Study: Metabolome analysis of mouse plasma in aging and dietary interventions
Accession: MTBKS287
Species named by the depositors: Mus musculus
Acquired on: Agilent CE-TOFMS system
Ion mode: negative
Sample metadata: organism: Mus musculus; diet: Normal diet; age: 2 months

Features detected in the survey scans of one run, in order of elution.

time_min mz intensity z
17.83 62.149 1.3e3 -
17.84 60.409 4.7e3 -
17.84 91.036 2.9e3 -
17.84 77.022 1.7e3 -
17.84 61.773 1.5e3 -
17.86 124.039 1.7e3 -
17.87 60.649 3.3e3 -
17.87 118.679 1.6e3 -
17.88 59.949 7.5e3 -
17.88 61.426 1.8e3 -
17.88 121.714 1.6e3 -
17.89 58.865 4.0e3 -
17.89 134.043 3.0e3 -
17.91 58.847 4.1e3 -
17.96 121.252 2.1e3 -
17.96 121.784 1.6e3 -
17.99 121.829 1.4e3 -
18.00 58.731 4.2e3 -
18.00 92.290 3.5e3 -
18.00 60.581 3.5e3 -
18.01 120.663 3.1e3 -
18.01 94.991 1.9e3 -
18.03 61.117 2.7e3 -
18.03 118.793 1.6e3 -
18.04 60.355 4.9e3 -
18.04 61.253 2.2e3 -
18.04 92.581 1.6e3 -
18.04 150.047 1.6e3 -
18.04 61.627 1.5e3 -
18.04 344.983 1.4e3 -
18.05 120.868 2.6e3 -
18.05 118.134 2.1e3 -
18.06 60.184 6.7e3 -
18.06 60.206 6.4e3 -
18.06 106.021 1.8e3 -
18.07 72.996 1.4e3 -
18.07 61.883 1.3e3 -
18.08 94.016 4.6e3 -
18.08 120.382 4.6e3 -
18.08 60.500 4.0e3 -
18.08 120.817 2.7e3 -
18.09 92.525 1.8e3 -
18.09 61.481 1.8e3 -
18.09 61.842 1.4e3 -
18.11 120.408 4.5e3 -
18.11 194.983 3.1e3 -
18.11 118.463 1.9e3 -
18.11 61.454 1.8e3 -
18.11 61.855 1.4e3 -
18.14 60.572 3.5e3 -
18.15 123.989 1.6e3 -
18.16 144.995 2.4e3 -
18.16 121.188 2.4e3 -
18.18 60.631 3.4e3 -
18.18 61.290 2.1e3 -
18.18 61.554 1.8e3 -
18.19 59.954 7.3e3 -
18.19 58.775 4.1e3 -
18.19 294.988 2.1e3 -
18.19 75.983 2.1e3 -
18.19 123.993 1.7e3 -
18.20 120.567 3.6e3 -
18.20 118.134 2.0e3 -
18.20 61.504 1.8e3 -
18.20 124.035 1.7e3 -
18.20 61.737 1.5e3 -
18.23 61.089 3.0e3 -
18.23 61.563 1.6e3 -
18.24 118.716 1.7e3 -
18.25 61.865 1.3e3 -
18.26 121.855 1.4e3 -
18.26 696.033 1.3e3 -
18.27 119.840 8.4e3 -
18.27 118.463 1.9e3 -
18.27 682.026 1.5e3 -
18.28 61.276 2.2e3 -
18.28 73.030 1.4e3 -
18.32 58.838 3.9e3 -
18.32 121.194 2.4e3 -
18.34 119.872 7.3e3 -
18.34 60.356 4.9e3 -
18.34 60.536 3.8e3 -
18.34 92.335 2.9e3 -
18.34 62.031 2.3e3 -
18.34 61.208 2.2e3 -
18.34 118.261 2.1e3 -
18.34 118.818 1.6e3 -
18.37 58.891 4.2e3 -
18.37 60.921 2.5e3 -
18.38 121.495 1.8e3 -
18.38 123.989 1.6e3 -
18.39 60.572 3.7e3 -
18.40 60.166 6.9e3 -
18.42 144.995 2.8e3 -
18.42 75.980 2.2e3 -
18.43 119.923 7.2e3 -
18.43 120.612 3.6e3 -
18.43 121.624 1.6e3 -
18.44 58.900 4.0e3 -
18.44 120.472 4.0e3 -
18.44 77.022 2.1e3 -
18.44 61.559 1.6e3 -
18.45 120.172 7.2e3 -
18.45 60.862 2.8e3 -
18.46 120.996 2.5e3 -
18.47 118.254 2.0e3 -
18.47 121.720 1.6e3 -
18.48 60.256 5.7e3 -
18.48 121.278 2.1e3 -
18.50 120.204 7.4e3 -
18.52 60.627 3.4e3 -
18.52 120.906 2.6e3 -
18.53 118.533 1.8e3 -
18.54 144.990 2.9e3 -
18.54 118.590 1.7e3 -
18.56 92.246 3.7e3 -
18.56 92.290 3.5e3 -
18.58 58.820 4.1e3 -
18.58 61.417 1.9e3 -
18.58 61.481 1.7e3 -
18.58 123.993 1.7e3 -
18.58 121.636 1.6e3 -
18.59 61.595 1.6e3 -
18.60 58.536 2.7e3 -
18.60 294.981 2.3e3 -
18.62 92.665 1.5e3 -
18.65 120.548 3.5e3 -
18.65 60.899 2.7e3 -
18.65 61.636 1.6e3 -
18.65 92.738 1.4e3 -
18.66 58.651 3.8e3 -
18.66 124.035 1.8e3 -
18.67 60.247 5.9e3 -
18.67 61.664 1.6e3 -
18.67 61.618 1.6e3 -
18.68 58.570 3.1e3 -
18.68 62.027 2.3e3 -
18.68 117.952 1.4e3 -
18.68 89.026 1.4e3 -
18.68 121.919 1.3e3 -
18.69 60.184 6.7e3 -
18.69 121.316 2.2e3 -
18.70 123.989 1.7e3 -
18.70 124.039 1.6e3 -
18.72 58.909 4.0e3 -
18.72 118.292 1.9e3 -
18.72 118.932 1.7e3 -
18.72 61.600 1.6e3 -
18.73 150.048 1.4e3 -
18.74 60.446 4.1e3 -
18.74 106.021 1.7e3 -
18.75 92.246 4.2e3 -
18.75 294.981 2.4e3 -
18.76 60.148 7.2e3 -
18.77 120.172 7.3e3 -
18.77 118.071 1.9e3 -
18.77 91.037 1.5e3 -
18.77 61.892 1.4e3 -
18.78 682.022 1.7e3 -
18.79 121.842 1.3e3 -
18.81 92.279 3.8e3 -
18.81 121.226 2.2e3 -
18.81 94.991 1.9e3 -
18.81 123.993 1.7e3 -
18.82 121.463 1.8e3 -
18.83 121.316 2.0e3 -
18.83 118.362 2.0e3 -
18.83 92.604 1.7e3 -
18.84 60.265 5.6e3 -
18.84 120.440 4.2e3 -
18.84 58.793 4.1e3 -
18.84 118.933 1.8e3 -
18.84 117.946 1.5e3 -
18.85 92.419 2.5e3 -
18.85 120.951 2.5e3 -
18.85 152.059 1.6e3 -
18.86 120.408 4.3e3 -
18.86 58.891 4.2e3 -
18.87 118.660 1.7e3 -
18.89 121.201 2.3e3 -
18.91 61.271 2.1e3 -
18.93 60.917 2.5e3 -
18.93 118.337 1.9e3 -
18.93 118.021 1.8e3 -
18.93 89.027 1.3e3 -
18.94 60.184 6.6e3 -
18.94 60.283 5.4e3 -
18.94 94.016 4.6e3 -
18.95 60.568 3.5e3 -
18.95 118.653 1.8e3 -
18.95 121.585 1.6e3 -
18.95 121.829 1.4e3 -
18.96 61.476 1.8e3 -
18.98 120.343 5.0e3 -
18.98 92.190 4.6e3 -
18.98 92.301 3.4e3 -
18.98 60.645 3.3e3 -
18.99 120.676 3.2e3 -
18.99 61.445 1.8e3 -
19.03 121.425 1.8e3 -
19.04 60.147 7.2e3 -
19.04 294.987 2.2e3 -
19.04 682.028 1.4e3 -
19.06 120.561 3.5e3 -
19.06 60.926 2.4e3 -
19.06 61.819 1.5e3 -
19.07 60.513 4.1e3 -
19.07 118.349 2.1e3 -
19.07 61.618 1.6e3 -
19.08 121.906 1.4e3 -
19.09 60.251 5.9e3 -
19.09 120.753 2.8e3 -
19.09 118.786 1.6e3 -
19.09 344.976 1.4e3 -
19.11 61.116 3.2e3 -
19.11 92.519 2.1e3 -
19.12 120.172 7.3e3 -
19.12 58.615 3.5e3 -
19.13 92.224 4.0e3 -
19.13 58.802 3.9e3 -
19.13 61.253 2.2e3 -
19.13 118.552 1.8e3 -
19.13 124.035 1.7e3 -
19.13 118.691 1.7e3 -
19.13 89.027 1.4e3 -
19.14 60.608 3.3e3 -
19.14 118.742 1.6e3 -
19.14 72.996 1.5e3 -
19.16 120.689 3.1e3 -
19.17 60.844 2.8e3 -
19.17 61.422 2.0e3 -
19.19 120.791 3.0e3 -
19.19 118.122 1.9e3 -
19.19 121.566 1.7e3 -
19.21 118.337 2.0e3 -
19.22 92.195 4.9e3 -
19.22 60.781 3.0e3 -
19.22 120.881 2.6e3 -
19.22 344.983 1.5e3 -
19.22 77.022 1.5e3 -
19.23 118.926 1.8e3 -
19.23 65.999 1.5e3 -
19.24 58.753 4.2e3 -
19.24 60.817 2.6e3 -
19.25 120.280 5.4e3 -
19.25 58.971 4.4e3 -
19.25 58.479 2.0e3 -
19.25 124.039 1.7e3 -
19.26 92.245 3.9e3 -
19.27 60.382 4.9e3 -
19.27 120.503 4.0e3 -
19.27 121.457 1.7e3 -
19.27 118.856 1.6e3 -
19.28 60.287 5.5e3 -
19.28 58.669 4.0e3 -
19.28 120.618 3.4e3 -
19.28 123.991 1.7e3 -
19.30 106.025 1.8e3 -
19.30 61.837 1.5e3 -
19.30 121.842 1.4e3 -
19.30 61.892 1.4e3 -
19.34 286.060 1.4e3 -
19.35 118.729 1.7e3 -
19.36 144.990 2.5e3 -
19.37 58.941 4.8e3 -
19.37 61.559 1.7e3 -
19.38 120.242 5.5e3 -
19.38 58.856 4.2e3 -
19.38 144.995 2.6e3 -
19.38 118.009 1.8e3 -
19.40 106.021 1.7e3 -
19.42 60.166 6.8e3 -
19.42 121.412 1.9e3 -
19.42 118.368 1.8e3 -
19.43 119.847 7.9e3 -
19.44 152.058 1.6e3 -
19.47 58.682 4.1e3 -
19.47 118.843 1.5e3 -
19.48 124.035 1.7e3 -
19.50 92.224 3.9e3 -
19.51 61.463 1.8e3 -
19.51 124.039 1.7e3 -
19.52 120.983 2.4e3 -
19.53 120.172 7.5e3 -
19.53 60.256 5.9e3 -
19.53 121.342 2.0e3 -
19.54 60.184 6.6e3 -
19.54 92.453 2.2e3 -
19.55 121.278 2.0e3 -
19.55 118.052 1.8e3 -
19.55 118.539 1.8e3 -
19.55 118.958 1.7e3 -
19.60 58.967 4.3e3 -
19.60 91.036 1.7e3 -
19.60 121.630 1.6e3 -
19.61 120.574 3.5e3 -
19.62 92.313 3.2e3 -
19.62 121.142 2.8e3 -
19.62 121.547 1.7e3 -
19.63 60.156 7.4e3 -
19.63 144.995 2.4e3 -
19.63 150.043 1.3e3 -
19.66 59.949 7.3e3 -
19.66 94.014 4.5e3 -
19.66 92.492 2.0e3 -
19.67 150.047 1.3e3 -
19.68 92.363 3.0e3 -
19.68 118.097 1.8e3 -
19.68 61.595 1.6e3 -
19.72 120.894 2.6e3 -
19.73 682.029 1.4e3 -
19.74 120.932 2.5e3 -
19.74 121.188 2.3e3 -
19.74 106.024 2.1e3 -
19.74 92.716 1.3e3 -
19.75 60.482 4.1e3 -
19.76 152.063 1.4e3 -
19.77 77.997 4.3e3 -
19.78 92.448 2.4e3 -
19.78 92.570 1.8e3 -
19.78 118.489 1.8e3 -
19.80 60.283 5.3e3 -
19.80 61.112 2.8e3 -
19.80 61.244 2.3e3 -
19.80 123.992 1.7e3 -
19.80 121.534 1.6e3 -
19.81 60.184 6.7e3 -
19.81 58.937 4.5e3 -
19.81 58.722 4.2e3 -
19.82 92.380 2.9e3 -
19.82 65.997 1.4e3 -
19.83 60.586 3.7e3 -
19.83 118.463 1.9e3 -
19.83 106.025 1.9e3 -
19.83 61.810 1.5e3 -
19.84 119.873 7.8e3 -
19.84 120.209 6.6e3 -
19.84 60.355 5.1e3 -
19.84 61.527 1.6e3 -
19.84 61.792 1.5e3 -
19.85 118.735 1.8e3 -
19.86 59.891 8.2e3 -
19.86 58.838 4.1e3 -
19.90 61.094 3.0e3 -
19.90 61.317 2.0e3 -
19.92 120.631 3.4e3 -
19.92 60.763 3.1e3 -
19.92 58.483 2.1e3 -
19.92 118.970 1.8e3 -
19.93 61.166 2.4e3 -
19.94 58.655 4.0e3 -
19.94 92.313 3.4e3 -
19.94 194.988 3.1e3 -
19.94 61.190 2.4e3 -
19.94 75.980 2.3e3 -
19.94 73.031 1.3e3 -
19.95 92.335 3.1e3 -
19.95 118.927 1.8e3 -
19.95 77.022 1.6e3 -
19.96 120.209 7.0e3 -
19.96 94.015 4.5e3 -
19.96 134.044 2.9e3 -
19.96 61.837 1.4e3 -
19.96 65.998 1.4e3 -
19.97 60.504 4.1e3 -
19.97 61.385 1.9e3 -
19.97 682.021 1.4e3 -
20.00 58.740 4.3e3 -
20.00 58.561 3.0e3 -
20.01 144.995 2.4e3 -
20.01 61.171 2.4e3 -
20.02 61.819 1.4e3 -
20.02 122.098 1.4e3 -
20.03 58.829 4.2e3 -
20.03 294.981 2.4e3 -
20.03 117.971 1.5e3 -
20.03 73.030 1.5e3 -
20.04 61.121 2.6e3 -
20.05 194.983 3.1e3 -
20.05 118.806 1.6e3 -
20.05 62.084 1.3e3 -
20.06 119.968 6.4e3 -
20.06 58.896 4.2e3 -
20.09 120.599 3.5e3 -
20.09 120.964 2.3e3 -
20.10 94.015 4.2e3 -
20.10 92.447 2.4e3 -
20.10 92.503 2.0e3 -
20.10 61.591 1.5e3 -
20.10 64.991 1.4e3 -
20.12 150.048 1.4e3 -
20.13 58.900 3.9e3 -
20.13 122.041 2.5e3 -
20.14 58.918 4.2e3 -
20.14 60.953 2.4e3 -
20.15 120.172 7.0e3 -
20.15 60.184 6.4e3 -
20.16 144.995 2.6e3 -
20.17 144.991 2.4e3 -
20.17 121.880 1.4e3 -
